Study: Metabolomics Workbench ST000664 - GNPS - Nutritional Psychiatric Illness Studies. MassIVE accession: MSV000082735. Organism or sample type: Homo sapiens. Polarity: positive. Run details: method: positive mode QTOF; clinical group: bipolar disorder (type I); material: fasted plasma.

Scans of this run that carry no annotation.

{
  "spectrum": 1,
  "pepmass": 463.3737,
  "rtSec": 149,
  "ms2": [[59.0634,27],[195.0374,5],[223.0596,6],[403.2112,100],[404.2121,3],[445.3684,21],[446.1327,13],[463.3748,89]]
}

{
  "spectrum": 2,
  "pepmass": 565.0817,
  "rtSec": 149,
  "ms2": [[184.0733,17],[195.0355,24],[268.9514,13],[282.1631,6],[329.0034,15],[371.0558,100],[423.2906,6],[506.2603,6],[506.3397,7],[565.0780,13]]
}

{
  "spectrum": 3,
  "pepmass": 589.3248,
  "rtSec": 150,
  "ms2": [[59.0630,16],[263.1349,1],[395.0751,2],[487.2743,1],[531.2602,1],[546.3547,1],[547.3527,2],[554.4535,1],[587.4259,2],[589.3252,100]]
}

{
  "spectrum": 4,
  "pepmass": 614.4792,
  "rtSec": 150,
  "ms2": [[279.2367,10],[281.2396,9],[392.3569,7],[415.2552,20],[437.3412,8],[546.3530,7],[561.4803,40],[579.4922,95],[597.5020,44],[614.4800,100]]
}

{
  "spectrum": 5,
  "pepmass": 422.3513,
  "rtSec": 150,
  "ms2": [[57.0729,2],[131.0720,3],[239.2392,9],[313.2720,52],[321.2101,86],[339.2216,17],[381.2354,12],[387.3109,100],[405.3191,20],[422.3525,12]]
}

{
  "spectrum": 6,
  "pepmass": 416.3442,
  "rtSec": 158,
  "ms2": [[59.0626,91],[119.0862,28],[255.1990,19],[296.1949,16],[299.1616,29],[303.0853,19],[304.0893,44],[356.2224,20],[399.2498,100],[399.3426,14]]
}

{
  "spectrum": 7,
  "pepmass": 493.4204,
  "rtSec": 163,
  "ms2": [[251.0515,34],[299.1835,78],[307.1062,38],[363.1629,32],[364.1807,47],[420.2401,89],[433.2374,100],[476.2948,51],[476.3143,72],[493.4266,40]]
}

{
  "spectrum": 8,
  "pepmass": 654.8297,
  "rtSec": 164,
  "ms2": [[337.0230,7],[393.0849,6],[469.1155,4],[525.1780,20],[526.1816,4],[581.2400,65],[582.2451,20],[637.3013,100],[638.3071,54]]
}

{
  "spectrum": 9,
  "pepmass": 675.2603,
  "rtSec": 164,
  "ms2": [[267.1212,5],[323.1824,8],[416.1728,5],[490.2504,9],[528.3005,12],[545.3102,5],[546.3115,17],[602.3762,7],[658.4401,6],[675.2560,100]]
}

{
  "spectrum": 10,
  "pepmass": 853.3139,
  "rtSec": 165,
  "ms2": [[217.0181,20],[659.2823,46],[687.8882,1],[695.3354,2],[853.3035,100]]
}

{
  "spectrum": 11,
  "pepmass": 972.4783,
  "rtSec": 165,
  "ms2": [[525.1730,2],[581.2405,17],[637.3026,100],[654.3267,25],[972.4734,16]]
}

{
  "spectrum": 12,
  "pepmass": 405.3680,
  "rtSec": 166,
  "ms2": [[59.0628,64],[149.0230,2],[195.0339,15],[295.1951,3],[307.2619,12],[370.3192,15],[405.3732,100]]
}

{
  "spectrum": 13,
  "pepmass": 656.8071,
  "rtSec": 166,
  "ms2": [[338.0241,3],[526.1821,3],[527.1805,7],[581.2448,5],[582.2461,10],[583.2463,41],[584.2506,4],[637.2989,17],[639.3076,100],[640.3080,15]]
}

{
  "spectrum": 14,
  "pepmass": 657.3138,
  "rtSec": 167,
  "ms2": [[527.1841,2],[528.1847,5],[581.2422,3],[582.2479,2],[583.2458,10],[584.2477,31],[637.3010,5],[638.3085,3],[639.3035,4],[640.3118,100]]
}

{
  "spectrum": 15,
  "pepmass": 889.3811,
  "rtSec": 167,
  "ms2": [[59.0623,7],[59.0682,3],[195.0355,29],[253.0881,100],[253.1579,2],[695.3541,49],[831.3322,14]]
}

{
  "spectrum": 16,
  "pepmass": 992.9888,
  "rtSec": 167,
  "ms2": [[581.2408,17],[637.3057,100],[654.3439,12],[659.2787,15],[660.2850,13],[660.3110,13],[661.2918,46],[662.2800,23],[662.3114,20],[695.3460,52]]
}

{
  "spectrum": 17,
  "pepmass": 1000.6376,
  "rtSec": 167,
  "ms2": [[151.0958,48],[347.3123,55],[347.3387,4],[364.3390,100],[637.2949,13],[662.2997,9]]
}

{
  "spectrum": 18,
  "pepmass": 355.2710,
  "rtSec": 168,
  "ms2": [[95.0882,2],[103.0814,1],[213.2077,2],[229.1935,3],[243.0576,1],[302.2944,3],[320.2940,2],[337.3090,2],[337.3349,5],[355.2720,100]]
}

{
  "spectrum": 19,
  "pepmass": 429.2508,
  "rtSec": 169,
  "ms2": [[295.1945,100],[313.2036,17],[369.2289,12],[411.3459,2],[429.2509,77]]
}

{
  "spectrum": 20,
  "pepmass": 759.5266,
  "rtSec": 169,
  "ms2": [[295.1942,21],[313.2029,5],[369.2300,10],[387.2396,6],[429.2504,100],[607.4551,9],[625.4655,9],[699.5023,39],[759.5289,90]]
}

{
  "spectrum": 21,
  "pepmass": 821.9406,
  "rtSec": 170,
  "ms2": [[491.3330,8],[581.2373,8],[637.2890,31],[637.3118,52],[654.3148,14],[654.3512,22],[656.8054,30],[659.2814,100],[660.2887,6],[762.4968,9]]
}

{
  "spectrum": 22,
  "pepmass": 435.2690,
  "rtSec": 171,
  "ms2": [[104.9924,10],[301.2157,9],[353.2661,100],[375.2453,22],[435.2663,25]]
}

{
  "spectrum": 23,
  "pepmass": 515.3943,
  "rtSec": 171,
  "ms2": [[199.1673,10],[231.1450,16],[295.1903,23],[350.2581,100],[353.2609,14],[353.2771,8],[387.2435,12],[455.2325,9],[498.4203,7],[515.3942,87]]
}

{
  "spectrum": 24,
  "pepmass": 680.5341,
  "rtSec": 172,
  "ms2": [[313.2722,54],[314.2761,72],[315.2803,44],[331.2857,71],[332.2863,100],[333.2898,55],[349.3156,64],[350.2570,79],[350.3128,44],[515.3983,67]]
}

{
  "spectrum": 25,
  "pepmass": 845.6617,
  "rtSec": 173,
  "ms2": [[350.2605,21],[353.2610,8],[409.2237,14],[452.2434,10],[514.2288,17],[515.2510,9],[515.3942,48],[647.4468,9],[721.4872,100],[783.5108,12]]
}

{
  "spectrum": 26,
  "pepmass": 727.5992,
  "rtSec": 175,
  "ms2": [[59.0640,11],[184.0701,4],[195.0350,28],[196.0386,10],[253.0891,9],[533.2866,16],[533.3258,14],[563.2668,8],[667.4732,9],[727.5925,100]]
}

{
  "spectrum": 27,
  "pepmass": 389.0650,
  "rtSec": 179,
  "ms2": [[116.9683,27],[134.9795,4],[152.9895,2],[195.0358,100],[371.0537,17],[389.0642,7]]
}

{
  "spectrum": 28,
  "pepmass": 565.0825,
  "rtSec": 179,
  "ms2": [[116.9674,3],[195.0352,28],[268.9545,3],[295.0024,3],[310.9968,5],[329.0073,15],[353.0424,4],[371.0525,100],[565.0829,11]]
}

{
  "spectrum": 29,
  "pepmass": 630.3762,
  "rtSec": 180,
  "ms2": [[100.1136,15],[119.0859,10],[133.0667,2],[263.1280,5],[277.1103,2],[307.1277,5],[397.2097,4],[411.1809,3],[531.2682,47],[630.3777,100]]
}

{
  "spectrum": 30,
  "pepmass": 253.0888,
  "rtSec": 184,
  "ms2": [[59.0630,46],[88.9383,3],[114.9529,3],[116.9682,66],[134.9787,7],[152.9883,3],[195.0362,100],[253.0872,12]]
}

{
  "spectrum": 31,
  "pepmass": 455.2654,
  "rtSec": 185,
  "ms2": [[321.2099,100],[335.2234,3],[339.2205,10],[395.2481,19],[455.2666,55]]
}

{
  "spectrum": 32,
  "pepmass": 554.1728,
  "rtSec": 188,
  "ms2": [[207.0310,14],[223.0624,33],[266.9992,20],[281.0524,28],[297.0870,6],[341.0173,8],[355.0693,78],[371.1002,100],[445.1174,7],[554.1693,20]]
}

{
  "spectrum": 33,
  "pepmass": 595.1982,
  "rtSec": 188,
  "ms2": [[59.0634,30],[239.0058,10],[279.2273,9],[401.1963,24],[535.2026,13],[542.4611,13],[559.4649,20],[560.4742,73],[578.4765,28],[595.2023,100]]
}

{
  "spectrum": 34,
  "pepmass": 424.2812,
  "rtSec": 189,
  "ms2": [[96.9909,8],[133.0879,19],[149.0172,10],[237.1484,41],[239.1507,27],[266.1539,20],[323.2155,25],[364.2035,12],[407.3379,35],[424.2780,100]]
}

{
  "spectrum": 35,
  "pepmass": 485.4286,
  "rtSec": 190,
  "ms2": [[83.0882,12],[100.1127,77],[485.4258,100]]
}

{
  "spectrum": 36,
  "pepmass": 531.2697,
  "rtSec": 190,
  "ms2": [[119.0858,51],[133.0658,10],[235.1485,4],[261.1072,2],[263.1279,11],[279.1193,3],[307.1121,3],[397.2018,11],[411.1808,8],[531.2717,100]]
}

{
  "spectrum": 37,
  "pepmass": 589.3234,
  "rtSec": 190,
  "ms2": [[59.0628,35],[195.0383,1],[201.0421,3],[259.0645,1],[395.0741,10],[531.2729,3],[553.2271,1],[589.3275,100]]
}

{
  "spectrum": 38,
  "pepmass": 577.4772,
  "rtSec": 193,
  "ms2": [[195.0331,10],[232.9877,8],[265.2137,8],[405.3745,11],[419.3946,11],[517.2399,10],[517.2615,6],[517.3369,7],[559.4683,76],[577.4777,100]]
}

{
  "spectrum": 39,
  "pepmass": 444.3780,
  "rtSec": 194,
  "ms2": [[59.0631,59],[100.1136,17],[309.2162,13],[310.2112,30],[323.2196,13],[324.2308,41],[328.2133,7],[342.2399,20],[384.2487,21],[444.3754,100]]
}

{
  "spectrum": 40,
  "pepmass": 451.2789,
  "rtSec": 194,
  "ms2": [[59.0646,36],[315.2321,11],[342.3117,54],[389.2534,16],[389.2658,17],[390.9620,14],[416.3461,100],[433.3668,24],[434.2190,9],[451.2743,55]]
}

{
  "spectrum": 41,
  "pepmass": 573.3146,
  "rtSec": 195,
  "ms2": [[116.9666,12],[119.0838,23],[133.1037,9],[161.1338,61],[195.0345,93],[217.0190,100],[379.2736,24],[532.2311,21],[556.3201,11],[573.3076,70]]
}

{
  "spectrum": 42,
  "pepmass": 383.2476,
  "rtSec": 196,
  "ms2": [[323.2246,100],[324.2254,3],[341.2357,22],[383.2518,26]]
}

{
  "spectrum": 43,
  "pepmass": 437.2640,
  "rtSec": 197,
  "ms2": [[59.0633,38],[377.0812,6],[396.2537,9],[402.3368,6],[437.2622,100]]
}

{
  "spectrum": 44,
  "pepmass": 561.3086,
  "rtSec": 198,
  "ms2": [[217.0181,100],[367.2827,9],[443.2715,2],[561.3074,27]]
}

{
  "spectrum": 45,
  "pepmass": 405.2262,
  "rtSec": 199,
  "ms2": [[59.0651,3],[116.9679,5],[195.0361,9],[210.1733,5],[314.2704,6],[323.2287,39],[341.2392,13],[364.2513,3],[370.3005,5],[405.2257,100]]
}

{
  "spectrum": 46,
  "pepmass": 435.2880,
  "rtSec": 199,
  "ms2": [[116.9679,4],[127.0172,17],[183.0398,2],[238.1654,6],[367.2946,7],[382.3355,15],[400.3249,28],[417.3637,8],[435.2876,100]]
}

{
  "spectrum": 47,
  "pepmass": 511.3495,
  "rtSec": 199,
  "ms2": [[59.0633,15],[184.0738,8],[390.9778,2],[425.2925,1],[451.2413,2],[493.3521,5],[511.3502,100]]
}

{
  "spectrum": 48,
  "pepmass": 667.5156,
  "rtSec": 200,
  "ms2": [[309.2084,19],[323.2252,48],[327.2216,7],[341.2342,13],[359.2418,2],[383.2410,4],[383.2627,3],[607.4971,33],[649.5025,3],[667.5142,100]]
}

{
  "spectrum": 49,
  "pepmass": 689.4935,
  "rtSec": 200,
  "ms2": [[345.2117,13],[405.2236,13],[423.2451,2],[560.3439,4],[607.4896,3],[615.4501,3],[629.4282,2],[629.4757,100],[647.4726,4],[647.5048,6]]
}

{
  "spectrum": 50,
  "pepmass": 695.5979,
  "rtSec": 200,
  "ms2": [[59.0632,3],[217.0165,7],[350.2985,5],[351.3084,100],[411.0438,14],[580.5365,11],[635.3929,3],[635.4572,4],[695.5978,22]]
}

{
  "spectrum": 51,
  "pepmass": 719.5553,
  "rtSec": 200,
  "ms2": [[184.0721,12],[185.0752,3],[227.1613,1],[244.1861,1],[351.3060,11],[362.3226,6],[599.4462,6],[719.5559,100]]
}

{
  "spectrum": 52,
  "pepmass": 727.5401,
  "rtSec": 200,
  "ms2": [[309.2103,16],[323.2262,19],[327.2237,6],[341.2359,5],[383.2467,13],[443.2662,22],[607.4942,24],[667.5132,100],[668.5220,4],[727.5376,13]]
}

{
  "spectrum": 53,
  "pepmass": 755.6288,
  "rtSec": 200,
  "ms2": [[217.0158,44],[309.2032,19],[411.0431,100],[411.2440,71],[471.2761,37],[675.5281,11],[695.2856,22],[695.3182,28],[695.3492,17],[695.4739,11]]
}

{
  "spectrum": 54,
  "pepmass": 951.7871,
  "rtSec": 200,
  "ms2": [[309.2054,5],[323.2249,4],[327.2270,2],[383.2511,2],[607.4905,13],[667.5151,100],[891.7729,9],[951.7880,26]]
}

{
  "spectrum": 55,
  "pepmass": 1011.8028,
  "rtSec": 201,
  "ms2": [[309.2148,10],[635.4925,5],[667.5140,99],[668.5270,7],[685.5472,3],[727.5065,4],[727.5336,5],[727.5653,3],[951.7791,14],[1011.8066,100]]
}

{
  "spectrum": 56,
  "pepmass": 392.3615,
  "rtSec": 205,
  "ms2": [[59.0635,100],[149.0226,32],[150.0272,18],[204.1909,5],[233.1918,5],[234.2061,22],[271.9296,5],[302.8962,10],[351.3047,11],[392.3633,49]]
}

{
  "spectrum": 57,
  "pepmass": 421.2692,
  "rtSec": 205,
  "ms2": [[59.0636,5],[113.0010,31],[149.0257,21],[169.0250,100],[257.0090,16],[275.0186,17],[301.0409,6],[309.2131,18],[321.1429,24],[338.9637,31]]
}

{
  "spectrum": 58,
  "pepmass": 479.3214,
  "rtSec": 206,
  "ms2": [[59.0627,30],[59.0717,7],[195.0458,5],[314.9919,7],[330.2714,9],[332.9919,2],[341.2411,12],[479.3249,100]]
}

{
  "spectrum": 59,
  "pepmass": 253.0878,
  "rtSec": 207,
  "ms2": [[59.0631,39],[88.9387,3],[114.9520,2],[116.9681,63],[134.9776,5],[152.9917,2],[195.0357,100],[253.0890,10]]
}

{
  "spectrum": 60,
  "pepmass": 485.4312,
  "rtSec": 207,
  "ms2": [[100.1126,53],[195.0410,22],[291.1067,5],[323.2185,34],[324.2294,37],[383.2803,18],[485.4270,100]]
}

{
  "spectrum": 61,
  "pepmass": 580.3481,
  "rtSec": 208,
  "ms2": [[116.9681,4],[184.0769,7],[195.0361,100],[527.4295,3],[545.4531,3],[562.4114,2],[562.4782,4],[562.4949,8],[563.4092,2],[580.3527,22]]
}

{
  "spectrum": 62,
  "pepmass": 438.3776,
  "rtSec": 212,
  "ms2": [[133.0865,25],[195.1165,30],[239.1464,100],[385.3372,20],[403.3741,30],[420.3647,41],[421.2639,57],[421.3492,53],[421.3690,17],[438.3789,76]]
}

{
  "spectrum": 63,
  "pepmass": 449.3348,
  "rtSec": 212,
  "ms2": [[59.0631,84],[59.0842,6],[111.0406,4],[195.0389,13],[342.3049,14],[372.0975,6],[414.3222,11],[432.3289,16],[449.3399,100]]
}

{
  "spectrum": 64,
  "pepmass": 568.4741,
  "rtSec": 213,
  "ms2": [[89.0600,10],[133.0816,6],[313.3155,11],[473.4449,14],[497.4331,36],[515.4404,37],[533.4510,36],[551.4473,47],[551.4696,16],[568.4766,100]]
}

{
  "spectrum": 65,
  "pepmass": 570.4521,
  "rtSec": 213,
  "ms2": [[133.0867,9],[237.0851,7],[239.1519,6],[371.2299,31],[517.4588,16],[535.4613,9],[535.4841,26],[553.4355,10],[553.4717,10],[570.4542,100]]
}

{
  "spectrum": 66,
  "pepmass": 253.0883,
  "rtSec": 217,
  "ms2": [[59.0628,38],[88.9379,2],[114.9545,3],[116.9682,63],[134.9782,5],[152.9902,3],[195.0355,100],[253.0885,11]]
}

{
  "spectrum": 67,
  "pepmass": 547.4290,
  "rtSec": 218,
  "ms2": [[59.0624,26],[195.0416,5],[232.9891,7],[253.0871,5],[324.9147,8],[427.0049,50],[445.0242,16],[487.0342,10],[512.4138,10],[547.4232,100]]
}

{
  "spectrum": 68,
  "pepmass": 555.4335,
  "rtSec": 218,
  "ms2": [[59.0624,24],[195.0359,22],[196.0390,21],[282.0504,8],[356.0822,13],[372.0983,23],[481.2099,12],[495.2303,10],[497.2645,12],[555.4319,100]]
}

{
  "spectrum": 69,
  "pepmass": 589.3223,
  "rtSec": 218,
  "ms2": [[59.0632,16],[100.1096,1],[105.0317,1],[140.9818,1],[201.0391,9],[395.0718,24],[427.0052,2],[485.0646,1],[529.3008,1],[589.3230,100]]
}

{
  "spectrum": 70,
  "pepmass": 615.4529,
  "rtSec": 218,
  "ms2": [[133.0865,7],[282.2475,6],[416.2514,7],[481.2110,14],[495.2206,8],[534.4778,8],[555.2504,49],[606.9294,8],[606.9485,14],[615.4577,100]]
}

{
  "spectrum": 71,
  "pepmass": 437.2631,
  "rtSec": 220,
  "ms2": [[59.0646,60],[153.0564,13],[195.0372,9],[195.0455,9],[256.9659,22],[402.3114,9],[419.2386,17],[419.3350,20],[419.3554,59],[437.2605,100]]
}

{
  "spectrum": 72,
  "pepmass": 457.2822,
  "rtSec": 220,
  "ms2": [[323.2250,100],[341.2393,17],[396.9849,4],[397.2615,12],[457.2810,98]]
}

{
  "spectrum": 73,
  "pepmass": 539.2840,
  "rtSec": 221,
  "ms2": [[213.0049,12],[381.2967,4],[382.2982,2],[405.2246,21],[479.2645,100],[539.2812,26]]
}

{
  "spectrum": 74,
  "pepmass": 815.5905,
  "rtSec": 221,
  "ms2": [[323.2258,25],[341.2366,4],[341.3027,4],[397.2607,12],[415.2685,7],[457.2828,93],[663.5232,8],[681.5346,12],[755.5656,36],[815.5851,100]]
}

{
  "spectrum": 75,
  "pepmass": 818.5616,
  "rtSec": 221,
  "ms2": [[323.2230,14],[341.2327,3],[397.2590,4],[459.2803,2],[460.2561,60],[478.2667,2],[681.5294,2],[755.5618,3],[756.5585,4],[818.5594,100]]
}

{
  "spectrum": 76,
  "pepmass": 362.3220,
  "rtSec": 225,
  "ms2": [[72.0948,8],[81.0730,12],[96.0887,10],[270.2774,11],[342.3056,36],[344.2929,12],[344.3165,100],[344.3357,27],[345.2337,24],[362.3269,28]]
}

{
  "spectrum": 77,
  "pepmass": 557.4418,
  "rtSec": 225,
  "ms2": [[112.0290,2],[131.0028,4],[223.0491,7],[245.1590,12],[323.2252,30],[341.2426,5],[341.3031,5],[378.2896,100],[415.2744,15],[557.4421,61]]
}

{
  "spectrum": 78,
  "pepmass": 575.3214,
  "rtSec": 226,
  "ms2": [[217.0181,100],[323.2371,3],[381.2953,12],[558.4562,7],[575.3298,19]]
}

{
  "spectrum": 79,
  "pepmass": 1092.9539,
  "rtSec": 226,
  "ms2": [[267.2663,5],[341.3063,27],[359.3152,73],[376.3424,100],[734.5639,5],[734.6556,16],[747.5933,6]]
}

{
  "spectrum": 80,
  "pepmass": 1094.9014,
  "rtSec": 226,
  "ms2": [[376.3410,3],[378.2881,22],[557.4399,100],[557.9418,4],[736.5936,30],[737.0977,2],[915.7479,9]]
}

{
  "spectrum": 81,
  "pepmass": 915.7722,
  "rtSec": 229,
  "ms2": [[378.2884,52],[557.4420,100],[557.9432,4],[736.5956,20]]
}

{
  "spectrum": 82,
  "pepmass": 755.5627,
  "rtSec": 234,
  "ms2": [[323.2256,26],[341.2364,5],[397.2710,42],[415.2717,19],[489.3093,3],[561.3320,3],[576.4127,2],[663.5194,26],[681.5315,33],[755.5676,100]]
}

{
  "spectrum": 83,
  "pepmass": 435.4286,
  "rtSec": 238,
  "ms2": [[83.0870,12],[100.1129,100],[195.0408,4],[253.0838,6],[314.9843,12],[314.9970,6],[375.0040,5],[375.2755,20],[376.3143,4],[435.4284,41]]
}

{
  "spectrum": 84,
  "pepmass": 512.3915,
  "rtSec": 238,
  "ms2": [[335.3235,14],[363.3250,12],[379.3580,40],[407.3502,14],[421.3653,57],[449.3602,38],[467.3720,44],[477.3549,25],[495.3667,58],[512.3863,100]]
}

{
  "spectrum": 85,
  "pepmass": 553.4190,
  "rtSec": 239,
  "ms2": [[59.0630,19],[116.9697,2],[195.0349,15],[217.0180,3],[218.0198,2],[359.2999,2],[493.1931,1],[517.4642,3],[535.4714,2],[553.4168,100]]
}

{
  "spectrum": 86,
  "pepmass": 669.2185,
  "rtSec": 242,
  "ms2": [[59.0630,23],[195.0368,2],[441.9708,2],[471.2688,1],[548.9631,1],[563.2729,2],[617.9965,2],[635.0065,1],[636.0149,1],[669.2170,100]]
}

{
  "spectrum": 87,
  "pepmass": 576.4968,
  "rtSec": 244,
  "ms2": [[123.1159,4],[137.1339,4],[217.0152,6],[261.2170,4],[279.2323,73],[447.3377,4],[541.4543,8],[541.4745,4],[559.4704,100],[576.4932,81]]
}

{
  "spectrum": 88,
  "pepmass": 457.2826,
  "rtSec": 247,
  "ms2": [[318.3309,8],[323.2263,100],[334.3195,34],[341.2338,14],[352.3298,38],[362.3100,12],[397.2608,18],[422.3356,9],[440.3434,72],[457.2859,78]]
}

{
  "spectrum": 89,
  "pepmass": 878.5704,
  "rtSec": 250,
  "ms2": [[471.2345,16],[520.2092,10],[527.3011,14],[581.2338,12],[619.2970,8],[637.3045,4],[675.3639,5],[693.3561,11],[749.4256,17],[878.5822,100]]
}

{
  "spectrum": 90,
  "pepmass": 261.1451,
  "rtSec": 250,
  "ms2": [[59.0637,12],[98.9771,100],[140.0065,36],[140.9865,18],[141.0004,45],[158.9911,14],[159.0285,14],[177.0039,37],[200.0573,48],[201.0377,43]]
}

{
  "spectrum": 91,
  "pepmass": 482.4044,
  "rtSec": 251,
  "ms2": [[59.0633,8],[89.0601,15],[133.0888,22],[177.1138,7],[195.1243,14],[283.1753,100],[323.2249,6],[422.2996,11],[423.3123,33],[465.3743,64]]
}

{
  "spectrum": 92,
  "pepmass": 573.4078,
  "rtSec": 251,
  "ms2": [[59.0634,15],[119.0838,4],[133.0998,3],[161.1307,15],[161.1422,3],[195.0348,9],[305.1771,3],[337.2195,2],[397.2121,5],[573.4075,100]]
}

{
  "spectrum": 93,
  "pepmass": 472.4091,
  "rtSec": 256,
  "ms2": [[59.0631,56],[100.1095,2],[153.1264,2],[338.2236,3],[338.2353,5],[338.2570,18],[352.2634,6],[409.3882,2],[413.2621,8],[472.4097,100]]
}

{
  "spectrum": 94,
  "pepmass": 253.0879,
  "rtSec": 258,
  "ms2": [[59.0633,45],[88.9361,3],[114.9515,4],[116.9682,88],[134.9777,7],[152.9881,4],[195.0359,100],[253.0872,11]]
}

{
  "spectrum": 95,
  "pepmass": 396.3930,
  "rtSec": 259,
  "ms2": [[59.0628,88],[101.0612,9],[113.1342,11],[149.0242,100],[249.0764,10],[261.1462,10],[379.2040,16],[379.2215,15],[379.3055,5],[396.3930,75]]
}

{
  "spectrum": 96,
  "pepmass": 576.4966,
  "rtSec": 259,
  "ms2": [[95.0858,3],[151.1507,3],[261.2187,3],[279.2308,63],[375.3311,3],[447.3456,4],[523.4491,8],[541.4619,15],[559.4716,100],[576.4924,77]]
}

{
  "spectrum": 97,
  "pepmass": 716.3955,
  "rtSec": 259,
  "ms2": [[119.0855,16],[233.0979,6],[431.2291,12],[563.2806,20],[565.2952,46],[573.4199,16],[631.1812,13],[699.3687,100],[699.5075,8],[716.4006,85]]
}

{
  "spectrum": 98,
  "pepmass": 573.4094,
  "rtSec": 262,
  "ms2": [[59.0627,19],[161.1333,5],[195.0355,8],[453.2051,4],[493.2676,2],[513.3069,9],[513.3661,2],[538.4149,3],[555.4555,3],[573.4080,100]]
}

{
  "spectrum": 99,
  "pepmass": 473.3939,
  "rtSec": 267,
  "ms2": [[59.0629,100],[195.0358,11],[237.0883,9],[279.1007,5],[414.2690,4],[473.3914,94]]
}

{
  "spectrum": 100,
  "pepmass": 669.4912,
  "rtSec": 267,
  "ms2": [[59.0637,1],[146.9812,1],[486.4259,23],[610.4210,31],[667.3508,1],[669.4886,100]]
}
